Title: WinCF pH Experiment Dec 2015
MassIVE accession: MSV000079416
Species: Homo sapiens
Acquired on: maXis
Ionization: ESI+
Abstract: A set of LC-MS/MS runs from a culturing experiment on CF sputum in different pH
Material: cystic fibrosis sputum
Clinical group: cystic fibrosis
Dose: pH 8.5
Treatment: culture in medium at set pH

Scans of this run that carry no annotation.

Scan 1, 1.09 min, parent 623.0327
1. 148.060/29
2. 199.071/29
3. 215.132/26
4. 226.984/27
5. 251.161/24
6. 300.860/22
7. 301.940/28
8. 309.948/24
9. 378.856/26
10. 387.961/26
11. 434.763/34
12. 540.012/53
13. 541.019/28
14. 623.032/100

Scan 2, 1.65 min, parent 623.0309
1. 168.070/28
2. 229.988/31
3. 407.180/30
4. 415.960/28
5. 426.125/32
6. 479.023/36
7. 506.102/28
8. 538.022/32
9. 540.108/31
10. 540.704/36
11. 557.997/48
12. 558.026/31
13. 590.177/37
14. 623.032/100

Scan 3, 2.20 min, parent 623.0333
1. 155.062/17
2. 197.032/16
3. 267.938/17
4. 393.966/16
5. 420.836/18
6. 439.959/16
7. 458.962/16
8. 477.982/28
9. 479.833/16
10. 489.549/30
11. 503.677/16
12. 506.380/21
13. 540.009/23
14. 623.028/100

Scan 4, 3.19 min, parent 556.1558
1. 136.059/100
2. 152.059/17
3. 186.066/17
4. 198.130/15
5. 266.881/15
6. 284.104/15
7. 297.168/15
8. 299.162/15
9. 311.132/16
10. 364.181/15
11. 389.145/17
12. 425.203/19
13. 539.268/16
14. 554.203/16

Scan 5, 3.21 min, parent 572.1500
1. 99.095/11
2. 110.042/11
3. 115.057/11
4. 129.099/25
5. 135.028/10
6. 152.055/100
7. 212.096/12
8. 257.160/14
9. 311.160/11
10. 330.056/16
11. 346.191/11
12. 390.196/11
13. 393.182/10
14. 488.714/16

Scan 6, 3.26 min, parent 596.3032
1. 105.069/16
2. 216.097/79
3. 242.113/15
4. 245.111/63
5. 256.093/16
6. 305.057/17
7. 329.148/28
8. 346.170/17
9. 354.152/16
10. 356.153/16
11. 357.132/20
12. 374.166/100
13. 410.231/17
14. 547.247/16

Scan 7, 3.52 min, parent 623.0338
1. 115.035/43
2. 129.097/37
3. 147.109/43
4. 155.078/43
5. 247.110/41
6. 305.054/41
7. 309.172/45
8. 415.973/50
9. 464.199/46
10. 478.003/45
11. 539.998/51
12. 540.030/39
13. 576.256/41
14. 623.026/100

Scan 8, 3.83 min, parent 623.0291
1. 141.065/37
2. 143.115/40
3. 145.093/36
4. 217.120/43
5. 331.999/34
6. 350.082/38
7. 373.163/34
8. 422.171/37
9. 438.714/47
10. 451.168/45
11. 451.227/38
12. 483.717/43
13. 502.229/34
14. 623.032/100

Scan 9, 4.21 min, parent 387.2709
1. 112.049/14
2. 168.140/14
3. 177.077/12
4. 178.120/24
5. 197.099/12
6. 205.129/100
7. 206.133/17
8. 216.918/11
9. 226.080/12
10. 230.064/13
11. 230.858/12
12. 308.938/17
13. 313.208/12
14. 334.249/15

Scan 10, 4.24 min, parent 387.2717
1. 156.076/13
2. 169.941/13
3. 172.042/17
4. 173.123/13
5. 178.116/61
6. 180.917/13
7. 200.983/15
8. 205.128/100
9. 206.132/25
10. 206.151/13
11. 240.099/31
12. 308.938/14
13. 319.929/15
14. 359.243/17

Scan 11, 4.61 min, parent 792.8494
1. 187.109/10
2. 229.154/100
3. 230.155/10
4. 232.162/10
5. 245.123/14
6. 275.161/11
7. 300.154/10
8. 328.214/10
9. 444.206/10
10. 531.256/9
11. 584.213/13
12. 662.740/12
13. 671.098/10
14. 689.280/11

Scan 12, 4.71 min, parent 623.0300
1. 129.102/83
2. 145.100/79
3. 160.055/77
4. 226.894/71
5. 229.151/73
6. 230.125/100
7. 325.306/83
8. 345.404/81
9. 352.138/95
10. 369.952/74
11. 387.194/70
12. 468.871/77
13. 532.160/73
14. 623.037/94

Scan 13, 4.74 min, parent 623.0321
1. 129.104/42
2. 140.068/49
3. 193.095/47
4. 211.136/49
5. 213.125/46
6. 235.039/57
7. 252.129/44
8. 274.135/59
9. 276.145/43
10. 291.880/46
11. 371.193/47
12. 372.038/42
13. 505.231/43
14. 623.031/100

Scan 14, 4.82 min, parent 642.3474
1. 120.083/10
2. 132.109/10
3. 136.076/10
4. 203.100/13
5. 286.168/11
6. 300.154/100
7. 314.099/10
8. 340.159/10
9. 349.190/9
10. 503.311/10
11. 542.352/11
12. 571.773/10
13. 586.937/11
14. 627.329/15

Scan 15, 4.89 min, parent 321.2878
1. 97.996/10
2. 100.117/9
3. 112.084/7
4. 131.081/11
5. 132.080/6
6. 140.145/8
7. 143.084/8
8. 167.947/7
9. 179.125/7
10. 204.891/8
11. 233.187/100
12. 234.186/7
13. 242.965/6
14. 271.101/7

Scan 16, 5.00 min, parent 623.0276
1. 170.130/51
2. 248.976/40
3. 290.953/41
4. 327.145/48
5. 331.948/43
6. 357.151/40
7. 363.988/46
8. 427.177/41
9. 440.005/43
10. 459.222/46
11. 471.168/40
12. 540.003/82
13. 609.949/50
14. 623.032/100

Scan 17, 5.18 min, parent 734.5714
1. 130.066/8
2. 136.071/9
3. 184.071/100
4. 217.064/8
5. 231.127/10
6. 242.151/8
7. 287.178/9
8. 313.979/8
9. 406.880/10
10. 421.693/8
11. 440.277/10
12. 487.239/9
13. 505.272/8
14. 546.300/8

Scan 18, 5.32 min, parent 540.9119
1. 135.004/20
2. 153.000/37
3. 200.952/36
4. 292.366/13
5. 352.946/82
6. 353.946/13
7. 354.942/78
8. 355.957/17
9. 379.030/52
10. 381.029/100
11. 382.034/18
12. 437.182/19
13. 538.911/14
14. 540.909/30

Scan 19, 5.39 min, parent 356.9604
1. 105.032/21
2. 120.019/35
3. 126.101/12
4. 139.037/12
5. 163.110/12
6. 166.073/13
7. 168.994/100
8. 171.995/11
9. 195.081/26
10. 231.977/11
11. 235.024/15
12. 256.221/12
13. 340.287/13
14. 354.208/11

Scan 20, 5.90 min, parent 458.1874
1. 97.102/10
2. 136.920/17
3. 175.978/7
4. 184.073/7
5. 199.136/8
6. 228.111/7
7. 257.095/7
8. 319.193/80
9. 319.239/8
10. 320.195/13
11. 337.203/100
12. 338.208/24
13. 355.212/24
14. 410.219/7

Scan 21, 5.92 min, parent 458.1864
1. 119.085/7
2. 147.118/7
3. 189.093/8
4. 319.192/55
5. 320.191/15
6. 321.226/9
7. 323.212/6
8. 337.201/100
9. 337.988/6
10. 338.203/18
11. 339.201/9
12. 339.235/7
13. 355.214/18
14. 355.279/6

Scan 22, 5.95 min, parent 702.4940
1. 104.106/9
2. 184.071/40
3. 212.052/6
4. 264.277/5
5. 288.287/100
6. 289.179/7
7. 289.290/31
8. 290.298/6
9. 323.248/6
10. 323.319/6
11. 437.187/7
12. 438.339/5
13. 461.154/5
14. 517.988/5

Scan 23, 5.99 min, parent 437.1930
1. 97.008/10
2. 123.119/11
3. 127.048/9
4. 146.105/9
5. 166.063/9
6. 175.003/8
7. 186.943/10
8. 193.081/9
9. 261.888/12
10. 263.102/12
11. 263.986/9
12. 303.122/8
13. 345.271/8
14. 437.196/100

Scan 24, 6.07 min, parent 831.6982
1. 184.070/100
2. 185.074/11
3. 205.082/8
4. 252.271/12
5. 264.269/17
6. 282.278/9
7. 474.254/8
8. 507.128/8
9. 604.619/8
10. 631.616/8
11. 648.622/14
12. 649.629/9
13. 663.380/8
14. 799.394/8

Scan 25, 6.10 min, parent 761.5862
1. 115.082/9
2. 119.081/8
3. 184.071/100
4. 185.071/9
5. 320.092/9
6. 329.280/9
7. 344.266/10
8. 351.340/8
9. 421.150/13
10. 437.184/23
11. 525.694/10
12. 579.527/9
13. 631.393/9
14. 653.335/13

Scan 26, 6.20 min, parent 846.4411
1. 119.084/50
2. 120.089/13
3. 184.072/39
4. 281.139/33
5. 357.219/12
6. 415.212/100
7. 416.218/15
8. 417.216/15
9. 421.183/12
10. 437.192/50
11. 454.176/13
12. 498.267/13
13. 711.121/12
14. 807.994/17

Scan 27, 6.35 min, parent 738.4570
1. 125.001/6
2. 184.070/12
3. 187.073/7
4. 233.180/5
5. 318.295/5
6. 323.254/5
7. 335.190/5
8. 340.323/5
9. 349.037/5
10. 393.312/5
11. 437.191/100
12. 438.192/34
13. 439.203/6
14. 440.207/6

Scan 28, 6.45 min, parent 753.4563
1. 133.101/5
2. 184.071/6
3. 186.076/8
4. 299.261/6
5. 316.312/5
6. 328.718/6
7. 329.251/6
8. 337.226/9
9. 339.245/33
10. 340.254/8
11. 435.186/7
12. 437.193/100
13. 438.194/33
14. 439.197/6

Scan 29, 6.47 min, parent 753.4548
1. 133.084/15
2. 184.070/19
3. 204.086/17
4. 299.253/16
5. 337.103/21
6. 337.232/48
7. 339.247/15
8. 340.249/15
9. 382.284/15
10. 411.286/15
11. 437.191/100
12. 437.275/16
13. 438.191/27
14. 605.190/16

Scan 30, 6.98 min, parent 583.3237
1. 98.982/16
2. 125.095/15
3. 155.008/100
4. 242.281/69
5. 243.027/15
6. 252.263/14
7. 284.298/16
8. 286.312/16
9. 341.256/15
10. 341.308/34
11. 364.287/18
12. 365.121/14
13. 504.352/18
14. 526.296/16

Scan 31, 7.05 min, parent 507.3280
1. 104.107/36
2. 155.007/10
3. 159.125/11
4. 184.070/24
5. 185.077/14
6. 195.000/10
7. 242.283/16
8. 337.264/10
9. 341.298/18
10. 342.305/13
11. 440.222/11
12. 461.257/10
13. 505.302/14
14. 507.327/100

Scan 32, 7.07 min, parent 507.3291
1. 104.106/59
2. 110.075/14
3. 120.969/17
4. 164.007/13
5. 184.071/68
6. 227.110/13
7. 321.243/15
8. 335.227/13
9. 342.303/26
10. 355.215/14
11. 443.245/14
12. 461.272/28
13. 463.277/17
14. 507.327/100

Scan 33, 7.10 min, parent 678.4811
1. 104.104/11
2. 133.082/27
3. 175.093/13
4. 177.110/16
5. 184.072/100
6. 185.075/20
7. 209.120/11
8. 210.126/12
9. 291.230/33
10. 295.167/11
11. 326.279/18
12. 335.249/19
13. 364.276/22
14. 591.290/12

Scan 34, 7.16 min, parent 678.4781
1. 133.084/100
2. 147.079/19
3. 177.112/61
4. 184.071/36
5. 219.122/19
6. 221.136/26
7. 247.204/37
8. 255.156/19
9. 265.165/19
10. 291.230/69
11. 292.232/24
12. 309.186/23
13. 317.221/19
14. 335.251/34

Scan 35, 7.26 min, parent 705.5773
1. 184.071/100
2. 185.074/12
3. 285.214/2
4. 308.288/2
5. 363.146/2
6. 364.280/12
7. 365.285/4
8. 375.243/2
9. 419.183/2
10. 526.287/2
11. 563.495/3
12. 564.507/2
13. 565.557/2
14. 703.592/2

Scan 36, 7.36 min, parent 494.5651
1. 129.101/13
2. 184.066/12
3. 206.128/12
4. 250.181/15
5. 256.297/11
6. 266.170/18
7. 306.294/12
8. 322.218/12
9. 322.265/11
10. 323.186/12
11. 358.290/11
12. 423.077/17
13. 463.237/12
14. 494.563/100

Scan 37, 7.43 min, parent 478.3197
1. 123.117/6
2. 124.089/6
3. 141.053/5
4. 171.135/6
5. 177.047/6
6. 184.069/9
7. 240.020/10
8. 257.300/5
9. 275.217/6
10. 296.060/8
11. 310.316/5
12. 346.231/6
13. 423.305/5
14. 478.319/100

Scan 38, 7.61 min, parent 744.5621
1. 124.998/10
2. 137.133/8
3. 184.072/100
4. 204.084/10
5. 270.321/9
6. 310.305/6
7. 327.195/7
8. 416.318/8
9. 602.546/8
10. 603.535/37
11. 604.535/25
12. 605.545/36
13. 606.561/10
14. 742.557/7

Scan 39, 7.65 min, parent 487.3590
1. 108.086/10
2. 112.109/10
3. 124.045/10
4. 143.081/8
5. 172.060/9
6. 183.908/12
7. 184.071/22
8. 205.062/9
9. 251.195/9
10. 270.323/10
11. 329.998/9
12. 362.358/9
13. 372.947/10
14. 487.360/100

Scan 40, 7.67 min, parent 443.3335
1. 112.107/11
2. 113.114/12
3. 123.115/11
4. 164.019/15
5. 181.041/11
6. 222.018/11
7. 240.045/15
8. 256.265/11
9. 258.041/11
10. 264.264/14
11. 271.313/12
12. 296.290/19
13. 359.202/13
14. 443.333/100

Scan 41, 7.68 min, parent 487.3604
1. 119.087/10
2. 140.063/9
3. 165.109/9
4. 180.134/9
5. 184.077/12
6. 271.313/8
7. 275.165/10
8. 277.104/9
9. 329.140/9
10. 376.160/8
11. 376.187/10
12. 378.199/9
13. 413.374/9
14. 487.359/100

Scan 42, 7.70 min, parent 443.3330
1. 129.136/14
2. 132.099/21
3. 148.080/13
4. 165.112/13
5. 184.071/14
6. 215.097/13
7. 219.081/15
8. 271.061/16
9. 295.717/17
10. 296.293/19
11. 337.206/14
12. 355.751/20
13. 367.367/13
14. 443.330/100

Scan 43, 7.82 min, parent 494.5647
1. 166.086/4
2. 195.180/4
3. 231.102/5
4. 256.262/4
5. 266.183/4
6. 270.145/4
7. 272.260/4
8. 319.184/5
9. 319.221/4
10. 322.345/4
11. 379.316/4
12. 389.309/4
13. 450.350/7
14. 494.563/100

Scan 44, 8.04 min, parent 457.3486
1. 110.073/16
2. 132.102/14
3. 143.069/15
4. 147.104/14
5. 174.143/21
6. 176.154/17
7. 228.096/16
8. 245.120/14
9. 319.182/15
10. 325.306/17
11. 392.327/24
12. 425.792/16
13. 438.331/18
14. 457.344/100

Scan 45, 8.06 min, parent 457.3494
1. 127.034/16
2. 156.135/39
3. 161.056/22
4. 168.077/20
5. 174.146/31
6. 189.030/22
7. 249.082/17
8. 256.154/17
9. 261.131/18
10. 308.277/16
11. 325.306/35
12. 382.346/30
13. 438.333/38
14. 457.347/100

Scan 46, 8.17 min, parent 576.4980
1. 137.130/11
2. 161.056/65
3. 162.059/18
4. 179.067/90
5. 227.100/11
6. 252.208/11
7. 264.270/11
8. 272.286/11
9. 286.308/100
10. 287.140/11
11. 287.311/24
12. 293.176/11
13. 337.216/11
14. 346.268/11

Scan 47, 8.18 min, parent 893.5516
1. 184.071/19
2. 207.993/13
3. 250.062/16
4. 313.174/100
5. 314.179/43
6. 331.186/18
7. 363.220/23
8. 382.175/17
9. 382.408/14
10. 462.354/15
11. 553.253/15
12. 631.508/12
13. 631.573/15
14. 873.591/12

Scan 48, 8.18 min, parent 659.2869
1. 167.084/21
2. 193.125/17
3. 264.266/33
4. 268.081/19
5. 321.199/17
6. 323.187/31
7. 379.278/24
8. 416.175/18
9. 433.190/24
10. 471.237/25
11. 502.498/18
12. 503.501/30
13. 520.506/20
14. 659.284/100

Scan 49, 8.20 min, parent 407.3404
1. 137.082/6
2. 177.140/6
3. 184.071/66
4. 197.026/6
5. 224.171/6
6. 264.267/20
7. 265.267/9
8. 277.892/7
9. 319.196/7
10. 349.202/10
11. 349.241/7
12. 405.290/10
13. 405.335/7
14. 407.341/100

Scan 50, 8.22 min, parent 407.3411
1. 103.052/4
2. 126.003/4
3. 148.113/4
4. 180.960/5
5. 182.085/6
6. 184.071/35
7. 186.074/4
8. 192.134/5
9. 206.145/4
10. 260.159/4
11. 264.268/10
12. 302.223/4
13. 345.315/4
14. 407.340/100

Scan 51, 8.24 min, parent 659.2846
1. 258.277/18
2. 267.120/100
3. 268.119/23
4. 285.132/15
5. 323.184/79
6. 324.185/34
7. 415.171/47
8. 416.173/15
9. 433.186/26
10. 434.187/15
11. 471.238/48
12. 527.296/28
13. 528.307/23
14. 659.287/57

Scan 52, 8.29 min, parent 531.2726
1. 107.084/8
2. 118.091/6
3. 119.084/100
4. 120.088/13
5. 129.052/7
6. 130.072/8
7. 133.063/16
8. 135.077/11
9. 137.049/7
10. 223.151/8
11. 263.122/10
12. 287.314/13
13. 314.204/9
14. 416.321/6

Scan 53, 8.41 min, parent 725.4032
1. 99.116/16
2. 146.978/14
3. 164.005/14
4. 169.071/17
5. 184.071/100
6. 184.129/14
7. 185.036/14
8. 185.072/44
9. 186.075/32
10. 337.279/45
11. 359.273/14
12. 561.640/16
13. 659.286/16
14. 723.493/14

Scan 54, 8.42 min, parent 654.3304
1. 186.071/9
2. 258.275/11
3. 286.307/16
4. 299.124/9
5. 320.266/9
6. 357.271/9
7. 393.081/9
8. 525.181/23
9. 581.241/89
10. 582.245/27
11. 583.248/12
12. 637.302/100
13. 637.385/9
14. 638.308/45

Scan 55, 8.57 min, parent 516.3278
1. 91.056/17
2. 125.070/15
3. 202.120/28
4. 220.129/15
5. 248.125/38
6. 249.129/26
7. 266.138/38
8. 344.175/18
9. 400.246/20
10. 404.204/31
11. 456.304/35
12. 457.315/22
13. 514.404/19
14. 516.329/100

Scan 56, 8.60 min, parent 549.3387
1. 184.071/16
2. 185.080/15
3. 190.120/16
4. 225.076/27
5. 295.156/14
6. 377.193/30
7. 411.382/40
8. 437.213/18
9. 438.211/17
10. 439.247/14
11. 489.316/39
12. 490.318/26
13. 546.381/25
14. 549.338/100

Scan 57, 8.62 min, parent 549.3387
1. 104.110/21
2. 225.074/81
3. 269.127/19
4. 314.247/21
5. 377.191/47
6. 379.236/19
7. 395.235/24
8. 411.381/60
9. 437.212/23
10. 489.318/21
11. 490.317/30
12. 546.371/23
13. 547.362/25
14. 549.340/100

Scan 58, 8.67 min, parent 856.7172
1. 104.104/7
2. 184.072/100
3. 185.075/7
4. 204.082/12
5. 273.131/7
6. 286.306/17
7. 351.184/8
8. 381.294/7
9. 415.236/8
10. 469.310/7
11. 489.326/8
12. 590.580/7
13. 853.648/7
14. 854.695/16

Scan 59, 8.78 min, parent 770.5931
1. 104.108/5
2. 146.980/10
3. 164.005/6
4. 184.071/100
5. 185.072/10
6. 186.072/6
7. 194.999/5
8. 339.290/5
9. 369.148/5
10. 494.563/8
11. 629.549/8
12. 710.508/5
13. 713.446/5
14. 770.592/12

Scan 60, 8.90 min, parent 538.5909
1. 205.094/10
2. 256.258/12
3. 269.147/9
4. 282.316/21
5. 286.305/11
6. 287.314/12
7. 397.367/14
8. 425.040/8
9. 459.419/10
10. 477.316/10
11. 520.575/14
12. 536.397/11
13. 536.612/13
14. 538.593/100
